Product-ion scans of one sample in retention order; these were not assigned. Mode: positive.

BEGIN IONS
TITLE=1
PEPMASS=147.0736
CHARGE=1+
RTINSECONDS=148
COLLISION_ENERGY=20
43.0168 999
44.9953 436
58.9155 82
105.8656 82
129.9027 82
END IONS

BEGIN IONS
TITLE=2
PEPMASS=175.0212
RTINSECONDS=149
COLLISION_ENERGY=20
43.0177 999
46.0641 824
112.0199 806
44.9966 789
130.0835 561
68.9974 526
129.0112 368
156.4753 158
END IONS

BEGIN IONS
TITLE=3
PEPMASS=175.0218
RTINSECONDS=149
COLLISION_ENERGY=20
68.9956 999
43.0160 809
41.0387 714
131.2227 214
158.7009 214
167.6098 214
167.8093 214
END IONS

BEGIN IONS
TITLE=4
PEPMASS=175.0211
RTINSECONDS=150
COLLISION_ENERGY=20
43.0288 999
68.9963 605
43.0176 469
55.9343 439
159.1232 257
115.6963 136
119.3493 136
121.6127 136
122.9475 136
END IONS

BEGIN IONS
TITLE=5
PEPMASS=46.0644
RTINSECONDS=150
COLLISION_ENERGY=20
46.1700 999
45.2381 899
END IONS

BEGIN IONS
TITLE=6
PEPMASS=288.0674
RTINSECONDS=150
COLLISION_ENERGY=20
116.0694 999
57.0320 558
112.0387 480
41.0381 428
109.0374 422
54.0324 409
214.1692 324
140.0130 318
215.0513 318
224.1039 318
159.0280 311
43.0176 292
125.9970 253
127.0363 253
272.1671 253
160.9640 246
242.1374 246
94.0274 240
55.9343 227
130.0463 221
81.0690 208
224.0614 188
225.9362 156
189.0145 117
END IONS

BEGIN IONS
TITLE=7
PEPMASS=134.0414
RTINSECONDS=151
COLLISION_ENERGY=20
43.0278 999
63.0225 482
42.0642 155
121.0725 155
END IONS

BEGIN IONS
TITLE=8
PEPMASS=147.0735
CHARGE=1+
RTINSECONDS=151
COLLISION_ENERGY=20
68.9955 999
43.4702 268
55.2023 219
56.3668 219
57.7630 219
63.4086 219
87.8668 219
103.2300 219
106.7293 219
107.4107 219
122.7071 219
123.3382 219
129.2979 219
129.8203 219
END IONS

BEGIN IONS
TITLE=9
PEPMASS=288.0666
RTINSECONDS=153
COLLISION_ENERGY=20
112.0379 999
57.0326 654
70.0634 489
145.0593 430
55.0179 313
60.0794 303
270.1041 298
62.0230 287
229.0818 282
43.0176 276
145.9739 276
113.0415 266
167.9580 266
113.9617 260
56.0484 250
44.0481 229
98.0582 223
141.0992 218
254.0792 191
127.0467 181
116.0684 170
244.0756 165
117.7405 96
173.0910 90
173.5244 90
117.2800 80
70.7742 64
229.1493 58
END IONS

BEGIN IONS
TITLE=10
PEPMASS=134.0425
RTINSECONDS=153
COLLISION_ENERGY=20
40.9041 999
62.0047 999
109.9587 999
125.1461 999
128.8658 999
131.1093 999
END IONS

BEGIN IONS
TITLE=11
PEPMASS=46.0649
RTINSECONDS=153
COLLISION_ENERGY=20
42.7027 999
END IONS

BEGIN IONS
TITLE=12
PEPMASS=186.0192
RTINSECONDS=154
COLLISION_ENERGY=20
58.9936 999
55.0524 590
42.0346 561
67.0400 428
55.0177 419
112.0222 200
65.8484 95
97.5332 95
113.8642 95
END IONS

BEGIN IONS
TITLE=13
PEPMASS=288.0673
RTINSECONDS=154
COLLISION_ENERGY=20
70.0647 999
112.0371 511
116.0677 511
57.0342 290
128.0691 262
56.9669 258
85.0290 214
43.0353 210
184.0271 198
254.0606 198
84.0449 186
130.0477 178
57.0698 174
43.0167 166
215.1045 166
246.0905 163
153.9531 147
207.0730 139
94.0251 115
174.0932 103
253.0820 103
70.0226 40
END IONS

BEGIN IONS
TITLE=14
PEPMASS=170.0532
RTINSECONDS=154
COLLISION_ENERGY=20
58.9930 999
43.0175 901
141.0375 627
152.0070 627
53.0127 215
END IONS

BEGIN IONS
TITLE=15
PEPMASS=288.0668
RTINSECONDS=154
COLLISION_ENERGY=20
112.0369 999
70.0643 912
45.0332 584
116.0692 519
70.0281 333
128.0801 322
270.0587 268
43.0405 262
119.0132 262
208.0768 251
130.0480 240
72.0809 235
43.0577 229
224.0994 229
150.0772 224
173.0885 224
94.0266 218
156.0703 202
127.0474 191
174.0933 186
66.0362 169
154.0154 164
163.0307 164
253.0794 153
144.9427 87
55.6581 60
55.0156 55
56.9631 55
END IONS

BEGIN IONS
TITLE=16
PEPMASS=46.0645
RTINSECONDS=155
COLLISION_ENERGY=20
43.8587 999
END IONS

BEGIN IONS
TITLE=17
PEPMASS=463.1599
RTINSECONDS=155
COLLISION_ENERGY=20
211.1396 999
309.9692 490
342.1373 470
386.0347 392
148.1109 323
228.0342 323
221.1233 313
272.0162 313
296.8156 245
358.1422 186
253.2238 176
287.0665 176
298.0171 176
344.3988 118
127.0753 98
44.9563 88
92.8958 88
110.9845 88
129.0442 88
137.0050 88
138.1443 88
157.0145 88
195.8643 88
216.7557 88
227.2464 88
271.3356 88
271.7500 88
331.3281 88
END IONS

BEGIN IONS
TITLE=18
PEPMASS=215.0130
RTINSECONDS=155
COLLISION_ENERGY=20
72.0794 999
84.0797 85
70.0639 57
42.0429 55
67.0525 51
42.0520 48
73.0835 40
131.0767 37
150.0602 35
56.0492 31
108.0456 30
55.0539 25
94.0631 23
END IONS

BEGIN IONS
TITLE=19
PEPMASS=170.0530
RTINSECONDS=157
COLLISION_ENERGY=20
70.0638 999
43.0187 659
124.0739 395
53.0129 351
43.0267 241
95.2372 110
105.1810 110
END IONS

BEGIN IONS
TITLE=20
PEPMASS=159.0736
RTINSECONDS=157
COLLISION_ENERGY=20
46.0648 999
60.0547 928
86.0935 714
55.0527 683
71.0662 540
70.0650 500
101.0573 489
41.0383 428
55.9336 387
43.0284 102
END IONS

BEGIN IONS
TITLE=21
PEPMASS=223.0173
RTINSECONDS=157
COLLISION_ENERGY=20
74.0051 999
56.0507 884
43.0176 849
45.0330 742
76.0208 690
122.0246 619
83.0496 469
77.0373 433
123.0258 433
53.0376 407
44.0475 380
58.9940 371
204.1231 362
78.0448 336
55.0520 318
44.0557 292
132.0648 274
150.1007 265
125.7867 150
122.2018 106
END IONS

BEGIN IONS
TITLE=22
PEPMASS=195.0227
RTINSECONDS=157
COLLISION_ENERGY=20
45.0330 999
71.0473 818
51.0258 787
68.0153 787
69.0326 726
118.0633 575
53.0381 560
149.0682 424
125.0454 394
125.0269 333
51.7862 166
END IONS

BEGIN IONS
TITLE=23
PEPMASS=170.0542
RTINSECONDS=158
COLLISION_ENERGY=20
141.0373 999
152.0098 692
41.0371 596
124.0094 173
129.9170 173
156.0097 173
END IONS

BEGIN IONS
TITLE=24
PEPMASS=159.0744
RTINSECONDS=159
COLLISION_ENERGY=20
70.0647 999
55.0533 632
46.0646 417
60.0549 343
44.0494 322
43.0295 305
86.0933 277
46.0944 223
58.0476 186
88.0852 178
83.0453 157
41.0381 136
71.0611 136
58.9972 99
68.0305 95
70.1107 66
43.0165 45
112.4398 41
END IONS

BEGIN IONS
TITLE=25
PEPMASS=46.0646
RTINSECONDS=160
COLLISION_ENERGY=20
45.0575 999
END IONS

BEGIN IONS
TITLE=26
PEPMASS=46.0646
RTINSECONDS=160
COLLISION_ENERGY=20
44.6008 999
END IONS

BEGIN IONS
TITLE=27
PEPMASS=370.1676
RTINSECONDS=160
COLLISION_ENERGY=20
122.0569 999
208.0708 858
135.1131 845
185.0179 781
130.0193 756
255.1394 756
61.0369 679
150.0891 679
238.0677 679
71.0846 640
121.0625 640
164.0820 640
82.0522 615
223.0271 615
137.0898 602
165.0863 602
81.0688 589
260.0284 577
267.9550 577
319.0589 577
55.0179 563
107.0816 563
156.0748 563
227.1205 563
95.0562 551
201.9558 500
307.1557 500
353.1406 461
END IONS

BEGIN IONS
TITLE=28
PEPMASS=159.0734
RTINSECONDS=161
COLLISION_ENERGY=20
70.0653 999
55.0532 687
59.0482 406
43.0278 354
60.0544 337
42.0093 299
43.0200 295
43.0544 278
44.0596 235
86.0934 230
46.0640 226
69.0703 209
56.0487 192
53.0368 188
44.0181 154
68.0486 115
55.3922 77
51.6964 55
END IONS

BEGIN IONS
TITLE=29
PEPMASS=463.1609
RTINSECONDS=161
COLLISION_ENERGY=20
342.1422 999
211.1407 906
221.1225 560
239.1452 320
343.1423 245
280.1229 240
84.0793 232
190.1307 190
96.0779 185
219.1433 173
240.0799 156
219.9864 152
262.0574 143
374.8488 131
211.1972 114
374.3908 72
376.2436 46
126.8345 42
40.0561 38
43.9170 38
50.0502 38
80.9402 38
143.9643 38
155.8468 38
199.8993 38
201.0565 38
224.9775 38
311.9595 38
END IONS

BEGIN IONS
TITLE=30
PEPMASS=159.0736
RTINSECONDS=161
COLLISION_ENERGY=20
70.0644 999
41.0378 631
71.0596 529
86.0954 423
43.0168 383
43.0538 365
69.0664 295
56.0485 288
70.9582 259
71.0491 230
54.0328 197
79.0534 142
113.0668 142
60.0550 135
43.0280 131
71.0688 124
55.0531 102
80.6548 36
END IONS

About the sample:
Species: Homo sapiens
Instrument: Bruker TIMS tof MS
Preparation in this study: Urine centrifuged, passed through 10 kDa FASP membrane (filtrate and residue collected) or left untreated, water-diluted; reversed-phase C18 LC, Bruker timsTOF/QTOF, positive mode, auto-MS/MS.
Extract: untreated raw urine
Material: urine
Run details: sample source: Urine; factor: Metabolite peak Area; chromatography: Reversed phase; Bruker Intensity Solo 1.8 C18-2 (2.1 × 100 mm 1.8 μm 90 Å)
Study: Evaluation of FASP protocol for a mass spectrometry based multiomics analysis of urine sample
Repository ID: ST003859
